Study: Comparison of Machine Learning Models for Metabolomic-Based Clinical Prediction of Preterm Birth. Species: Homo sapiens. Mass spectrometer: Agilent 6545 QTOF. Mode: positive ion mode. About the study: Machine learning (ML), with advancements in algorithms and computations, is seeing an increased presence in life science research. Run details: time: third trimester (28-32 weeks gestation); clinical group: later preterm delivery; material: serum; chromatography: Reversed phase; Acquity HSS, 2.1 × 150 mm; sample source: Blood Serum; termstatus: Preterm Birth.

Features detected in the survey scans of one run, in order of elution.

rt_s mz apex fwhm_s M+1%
241 179.068 3.1e3 4 -
241 700.387 2.3e3 11 37
241 255.119 1.3e3 12 -
241 728.382 1.1e3 4 34
241 363.161 1.0e3 3 -
241 301.151 7.5e2 3 -
241 239.089 3.2e3 4 9
241 390.247 1.9e3 3 21
241 594.324 1.6e3 15 -
241 253.104 1.3e3 4 -
241 290.158 1.3e3 4 -
241 287.145 8.4e2 3 -
241 307.162 7.0e2 5 -
241 204.099 6.9e2 2 -
241 560.311 5.1e2 6 -
242 667.376 7.2e2 8 -
242 297.127 6.2e2 5 -
242 176.105 5.9e2 3 -
242 156.102 9.4e2 3 -
242 196.058 1.5e3 3 -
243 192.099 9.2e2 12 -
243 251.088 7.3e2 4 -
243 317.154 5.3e2 4 -
243 167.068 3.1e3 3 -
243 213.073 1.7e3 3 -
243 190.084 1.1e3 3 -
243 463.289 7.6e2 4 -
244 264.157 4.7e2 2 -
244 524.283 1.3e3 8 47
244 260.185 6.0e2 3 -
244 152.107 4.9e2 3 -
244 293.185 7.5e2 3 -
244 155.107 6.5e2 5 -
244 327.661 4.6e2 11 -
245 100.076 1.8e3 9 -
245 165.049 5.8e2 4 -
245 331.135 4.4e2 3 -
245 185.079 3.3e3 5 -
245 211.058 9.5e2 3 -
245 97.065 8.4e2 4 -
246 243.120 2.8e3 5 16
246 361.182 7.5e2 4 -
246 127.039 4.7e2 4 -
246 259.115 1.6e3 6 -
246 275.080 1.3e3 5 -
246 616.368 1.2e3 11 32
246 115.041 1.1e3 5 -
246 172.102 9.7e2 5 -
246 398.203 6.6e2 11 -
246 336.667 4.7e2 8 -
246 191.127 4.5e2 5 -
246 640.360 2.0e3 12 23
246 542.301 1.4e3 18 -
246 167.032 4.8e2 2 -
247 441.246 1.5e3 6 -
247 308.688 8.4e2 10 41
247 595.327 6.0e2 14 -
247 264.125 2.8e3 3 -
247 255.084 1.5e3 3 -
247 335.659 6.9e2 5 -
247 316.686 5.3e2 6 -
247 289.125 1.1e3 4 -
247 632.363 7.8e2 5 -
247 161.560 4.7e2 2 -
248 289.151 9.9e2 18 -
248 211.144 9.4e2 4 -
248 472.241 6.6e2 7 -
248 127.056 5.8e2 3 -
248 186.068 2.0e3 3 -
248 499.251 5.1e2 5 -
248 202.084 3.2e3 3 -
248 188.067 7.7e2 4 -
248 141.091 5.9e2 6 -
248 116.107 5.7e2 4 -
248 295.078 5.5e2 6 -
249 91.505 5.0e2 47 -
249 203.138 5.0e2 3 -
249 129.091 4.9e2 3 -
249 601.319 4.8e2 9 -
249 126.091 4.8e2 4 -
249 453.229 5.6e2 6 -
249 69.994 4.6e2 33 -
249 163.073 2.0e3 3 -
249 322.211 4.5e2 4 -
250 201.110 1.1e3 4 -
250 189.050 9.1e2 3 -
250 509.272 7.4e2 19 -
250 263.138 5.6e2 3 -
250 152.036 1.0e3 4 -
250 202.596 7.7e2 3 -
250 130.050 4.4e2 3 -
250 753.449 1.5e3 2 38
250 221.128 1.3e3 3 -
250 127.074 9.5e2 5 -
250 257.099 7.8e2 3 -
250 172.549 6.7e2 3 -
250 309.081 5.5e2 3 -
250 875.498 4.8e2 7 -
250 305.147 4.5e2 3 -
251 200.164 1.0e3 3 -
251 253.154 8.5e2 4 -
251 183.032 5.0e2 3 -
251 811.455 2.5e3 11 34
251 670.376 1.5e3 15 42
251 160.133 3.2e3 3 14
251 626.351 2.8e3 13 30
251 224.029 1.8e3 4 -
251 165.052 9.0e2 3 -
251 155.013 9.0e2 4 -
251 113.986 8.4e2 3 -
251 263.052 4.9e2 3 -
251 125.059 4.5e2 5 -
252 333.147 2.0e3 4 18
252 114.128 1.4e3 3 -
252 765.418 9.8e2 14 42
252 77.039 7.0e2 3 -
252 714.402 5.4e2 19 -
252 248.125 5.2e2 3 -
252 654.373 5.1e2 2 -
252 778.445 5.0e2 13 -
252 310.059 4.7e2 3 -
252 291.167 1.7e3 6 16
252 345.179 1.5e3 3 -
252 218.012 7.7e2 3 -
252 135.081 4.9e2 4 -
252 197.115 1.8e3 5 -
252 207.099 5.4e2 4 -
252 191.029 4.5e2 3 -
253 294.085 1.5e3 6 -
253 407.187 5.9e2 4 -
253 117.091 5.2e2 5 -
253 204.099 4.7e2 4 -
253 193.143 2.1e3 6 -
253 222.148 6.7e2 3 -
253 213.012 6.7e2 3 -
254 123.081 1.7e3 4 -
254 148.562 1.4e3 3 -
254 278.098 1.1e3 6 -
254 116.550 9.0e2 6 -
254 163.083 5.9e2 3 -
254 301.095 6.6e2 4 -
254 513.303 6.6e2 3 -
254 362.240 6.3e2 3 -
254 209.114 6.0e2 4 -
254 288.180 5.0e2 3 -
254 345.082 5.0e2 5 -
255 217.098 1.0e3 3 -
255 287.145 7.9e2 5 -
255 610.320 6.7e2 6 -
255 252.120 4.8e2 4 -
255 364.222 1.2e3 13 -
255 136.562 6.7e2 5 -
255 166.086 4.9e2 7 -
255 229.104 2.5e3 6 -
255 635.351 1.3e3 8 48
255 129.091 6.4e2 4 -
255 706.395 5.5e2 13 -
255 123.091 5.1e2 19 -
256 751.428 1.7e3 13 27
256 361.152 9.9e2 4 -
256 253.141 7.8e2 3 -
256 392.200 5.0e2 13 -
256 668.362 5.6e2 18 -
256 364.723 5.6e2 13 -
256 203.138 2.6e3 3 -
256 175.073 7.7e2 3 -
256 162.127 6.6e2 3 -
256 727.436 6.1e2 12 -
256 555.312 5.9e2 21 -
256 258.169 5.8e2 4 -
256 383.198 4.7e2 11 -
257 653.368 1.8e3 16 35
257 303.156 1.3e3 3 -
257 705.392 1.2e3 13 -
257 372.219 8.2e2 8 -
257 179.154 7.3e2 4 -
257 233.126 5.5e2 3 -
257 950.518 4.5e2 16 -
257 177.052 1.1e3 5 -
257 723.403 6.5e2 16 -
257 215.023 4.4e2 5 -
257 208.094 1.6e3 3 -
257 314.216 1.2e3 3 -
257 297.189 7.8e2 3 -
257 391.192 4.9e2 7 61
257 416.214 4.6e2 8 -
257 208.131 4.5e2 3 -
257 206.079 4.5e2 5 -
258 186.149 3.3e3 3 11
258 191.068 2.9e3 4 10
258 224.147 7.9e2 4 -
258 300.140 5.2e2 2 -
258 273.130 5.1e2 4 -
258 227.088 1.8e3 3 -
258 135.081 1.2e3 3 -
258 513.267 6.3e2 12 -
258 205.084 5.5e2 6 -
258 154.123 5.0e2 4 -
258 737.419 2.1e3 21 38
258 194.115 2.0e3 4 -
